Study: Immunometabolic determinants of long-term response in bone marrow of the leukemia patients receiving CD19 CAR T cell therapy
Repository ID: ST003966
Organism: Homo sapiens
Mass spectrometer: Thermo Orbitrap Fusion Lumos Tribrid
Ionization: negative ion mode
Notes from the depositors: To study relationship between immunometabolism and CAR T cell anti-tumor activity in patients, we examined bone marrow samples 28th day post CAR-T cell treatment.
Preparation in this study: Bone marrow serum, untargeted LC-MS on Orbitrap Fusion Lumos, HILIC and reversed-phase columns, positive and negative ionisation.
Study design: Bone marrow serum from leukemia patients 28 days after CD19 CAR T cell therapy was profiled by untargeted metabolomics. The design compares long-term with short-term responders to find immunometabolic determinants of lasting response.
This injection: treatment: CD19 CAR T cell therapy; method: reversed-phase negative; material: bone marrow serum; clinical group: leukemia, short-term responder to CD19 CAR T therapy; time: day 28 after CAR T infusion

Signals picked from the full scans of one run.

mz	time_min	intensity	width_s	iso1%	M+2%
479.338	10.36	8.7e5	3	-	-
581.218	10.36	4.9e5	3	-	-
377.270	10.37	4.2e5	6	-	-
625.051	10.37	2.8e5	6	-	-
1087.695	10.38	7.2e5	11	67	-
245.004	10.38	2.4e5	6	-	-
436.987	10.38	2.4e5	5	-	-
505.354	10.39	7.4e5	3	-	-
319.264	10.39	7.3e5	2	-	-
389.270	10.39	6.7e5	13	-	-
749.573	10.39	2.6e5	7	-	-
495.046	10.39	2.0e5	5	-	-
461.328	10.40	5.1e5	23	-	-
510.347	10.40	4.7e5	15	-	-
283.264	10.40	3.8e5	13	-	-
257.004	10.40	2.4e5	3	-	-
635.381	10.41	1.0e6	3	39	-
567.008	10.41	2.6e5	9	-	-
116.996	10.41	2.2e5	7	-	-
665.042	10.41	2.0e5	5	-	-
129.936	10.41	1.9e5	5	-	-
1092.731	10.42	2.7e5	7	-	-
194.988	10.42	2.4e5	5	-	-
591.028	10.42	2.3e5	5	-	-
524.999	10.42	2.2e5	7	-	-
898.491	10.43	2.6e5	12	-	-
423.027	10.43	2.2e5	3	-	-
573.038	10.43	2.1e5	4	-	-
560.999	10.44	2.0e5	7	-	-
436.284	10.45	1.3e6	4	25	-
558.334	10.45	8.5e5	16	-	-
717.293	10.45	6.6e5	16	62	-
425.328	10.45	4.5e5	19	-	-
560.331	10.45	3.4e5	7	-	-
192.989	10.45	2.5e5	11	-	-
204.989	10.45	2.4e5	8	-	-
277.010	10.45	2.0e5	6	-	-
636.350	10.46	1.0e6	15	35	-
716.294	10.46	6.0e5	15	-	-
1091.726	10.46	4.4e5	10	-	-
